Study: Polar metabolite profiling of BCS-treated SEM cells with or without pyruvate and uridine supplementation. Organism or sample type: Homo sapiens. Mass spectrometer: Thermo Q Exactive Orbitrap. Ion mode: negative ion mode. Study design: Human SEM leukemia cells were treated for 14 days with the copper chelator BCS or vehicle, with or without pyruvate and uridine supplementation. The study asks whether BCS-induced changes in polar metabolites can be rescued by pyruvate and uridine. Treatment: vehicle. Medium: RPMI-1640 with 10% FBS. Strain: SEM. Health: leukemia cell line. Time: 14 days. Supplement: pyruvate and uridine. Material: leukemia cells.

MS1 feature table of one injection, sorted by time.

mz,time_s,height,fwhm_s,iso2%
166.054,13,4.7e5,53,-
75.009,32,1.2e6,80,-
117.019,44,3.7e5,21,-
116.928,51,3.3e5,77,-
272.883,59,1.5e5,70,-
194.906,63,4.6e5,73,-
166.054,68,4.6e5,8,-
117.019,72,3.6e5,9,-
135.030,77,5.5e5,11,-
117.019,77,3.6e5,9,-
166.054,86,4.7e5,5,-
819.522,101,1.8e5,8,-
314.133,101,6.7e4,4,-
675.282,102,6.1e4,6,-
747.521,102,9.1e5,7,-
775.554,102,3.6e5,7,-
865.509,102,2.9e5,8,-
867.522,102,1.9e5,6,-
773.538,102,1.8e5,6,-
821.536,102,1.2e5,8,-
647.250,102,1.2e5,6,-
619.218,102,1.2e5,5,-
594.381,102,8.6e4,5,-
797.537,102,6.8e4,6,-
328.148,102,6.1e4,5,-
484.305,103,9.4e5,7,5
465.304,103,1.4e5,6,-
836.551,104,8.8e5,7,-
834.533,104,8.4e5,7,-
838.567,104,5.9e5,7,27
812.548,104,5.5e5,7,-
393.769,104,3.3e5,6,-
98.398,104,3.3e5,7,-
913.585,104,3.3e5,7,-
534.302,104,2.8e5,6,-
857.525,104,2.8e5,7,-
909.555,104,1.8e5,6,-
769.508,104,6.5e4,6,-
449.249,105,6.8e4,3,-
786.534,105,7.5e5,9,-
863.571,105,7.1e5,7,-
810.533,105,6.7e5,7,-
748.531,105,6.1e5,7,-
861.556,105,6.0e5,6,-
626.273,105,5.0e5,7,-
434.309,105,4.2e5,6,-
911.570,105,3.5e5,7,-
774.539,105,2.6e5,6,-
328.286,105,2.1e5,5,-
473.282,105,1.8e5,6,-
463.264,105,1.5e5,5,-
353.216,105,1.4e5,4,-
98.396,105,1.0e5,6,-
265.148,106,4.0e5,9,-
282.280,106,2.2e5,5,-
337.184,106,1.3e5,4,-
352.286,106,1.1e5,3,-
312.291,106,1.1e6,7,-
284.259,106,1.1e6,6,-
750.550,106,9.7e5,13,-
183.011,106,8.8e5,9,-
749.193,106,8.7e5,7,-
722.516,106,7.6e5,9,-
760.519,106,7.6e5,6,-
742.542,106,6.9e5,15,-
764.528,106,6.9e5,12,-
281.248,106,6.2e5,13,-
323.169,106,5.2e5,9,-
298.943,106,3.4e5,5,-
776.562,106,2.5e5,9,-
438.991,106,2.5e5,6,-
341.179,106,2.3e5,13,-
394.006,106,2.2e5,9,-
307.195,106,9.7e4,6,-
266.032,108,1.9e5,10,-
721.160,108,9.0e5,9,-
309.153,108,6.4e5,8,-
228.022,108,5.6e5,9,-
241.217,108,4.2e5,6,-
485.991,108,3.9e5,11,-
325.149,108,3.8e5,7,-
536.504,108,3.3e5,6,-
334.001,108,3.1e5,11,-
738.509,108,3.0e5,7,-
154.962,108,2.4e5,10,-
277.990,108,2.4e5,10,-
275.013,108,1.5e5,6,-
313.148,108,1.5e5,6,-
426.997,109,9.2e5,9,-
269.248,109,3.8e5,8,-
305.019,109,8.3e5,9,-
382.999,109,7.6e5,7,-
870.592,109,7.6e5,18,-
295.137,109,5.1e5,7,-
815.031,109,4.7e5,7,-
225.010,109,3.9e5,9,-
279.160,109,2.7e5,9,-
94.995,109,1.3e5,6,-
391.024,111,1.4e6,8,-
337.012,111,4.6e5,9,-
327.163,111,3.0e5,8,-
289.024,111,2.2e5,8,-
259.984,111,1.0e6,9,-
447.135,111,1.0e6,8,-
94.114,111,9.6e5,9,-
420.033,111,9.6e5,10,-
151.981,111,8.5e5,9,-
185.969,111,8.1e5,12,-
168.966,111,7.8e5,9,-
94.753,111,7.3e5,10,-
744.557,111,7.2e5,35,-
105.751,111,7.1e5,9,-
123.999,111,6.4e5,10,-
179.017,111,5.7e5,7,-
135.030,111,5.4e5,63,-
341.060,111,5.1e5,5,-
336.327,111,4.3e5,7,-
842.561,111,4.3e5,15,-
506.978,111,4.2e5,5,-
150.014,111,3.6e5,7,-
316.011,111,3.0e5,9,-
288.015,111,2.8e5,9,-
388.061,111,2.8e5,8,-
269.212,111,2.8e5,7,-
229.986,111,2.8e5,10,-
94.113,111,2.7e5,12,-
182.028,111,2.0e5,7,-
426.989,112,7.8e5,11,-
257.990,112,6.0e5,9,-
290.990,112,5.7e5,10,-
318.998,112,5.0e5,8,-
363.978,112,3.8e5,8,-
224.002,112,1.2e6,10,-
227.202,112,8.7e5,10,-
792.543,112,8.5e5,15,-
212.002,112,8.3e5,10,-
818.559,112,6.9e5,10,-
239.060,112,6.1e5,10,-
832.987,112,4.7e5,6,-
122.991,112,4.4e5,9,-
108.003,112,3.9e5,9,-
239.129,112,3.4e5,7,-
392.028,112,3.2e5,7,-
869.580,112,2.7e5,15,-
277.181,112,2.5e5,8,-
227.997,112,2.5e5,4,-
338.106,112,2.2e5,13,-
297.243,112,1.8e5,4,-
247.170,112,1.3e5,6,-
846.593,114,1.5e6,16,-
394.965,114,1.3e6,4,-
848.608,114,9.8e5,33,-
393.022,114,9.0e5,9,-
798.253,114,6.0e5,7,-
844.576,114,4.3e5,12,-
249.150,114,3.8e5,10,-
135.986,114,2.5e5,6,-
386.074,114,2.0e5,6,-
291.003,114,1.8e5,3,-
225.150,114,1.6e5,6,-
325.166,114,1.6e5,3,-
257.981,115,4.8e5,8,-
354.101,115,3.0e5,9,-
575.995,115,2.8e5,9,-
456.972,115,1.3e6,10,40
199.170,115,1.1e6,13,-
269.139,115,6.0e5,9,-
868.576,115,5.5e5,16,-
251.483,115,5.2e5,10,-
223.028,115,5.2e5,14,-
503.972,115,4.8e5,6,-
551.957,115,4.6e5,10,-
332.974,115,3.6e5,13,-
233.155,115,3.5e5,22,-
213.186,115,3.5e5,9,-
210.040,115,3.0e5,13,-
236.484,115,2.6e5,6,-
528.272,115,2.6e5,9,-
395.165,115,2.0e5,6,-
765.573,115,1.4e5,12,-
673.485,115,1.3e5,4,-
170.995,115,1.2e5,6,-
469.365,115,1.1e5,6,-
349.977,116,8.0e5,10,-
227.165,116,1.6e5,6,-
193.008,117,5.6e5,12,-
860.616,117,3.9e5,12,-
216.124,117,3.7e5,7,-
205.160,117,3.7e5,10,-
252.481,117,2.4e5,4,-
616.474,117,1.7e5,11,-
402.021,117,1.6e5,6,-
728.563,117,9.9e4,22,-
335.222,117,8.8e4,6,-
311.150,117,6.0e4,6,-
310.111,118,6.2e4,4,-
763.566,118,1.1e6,15,-
185.155,118,6.8e5,10,-
258.007,118,6.1e5,6,-
639.901,118,5.4e5,9,-
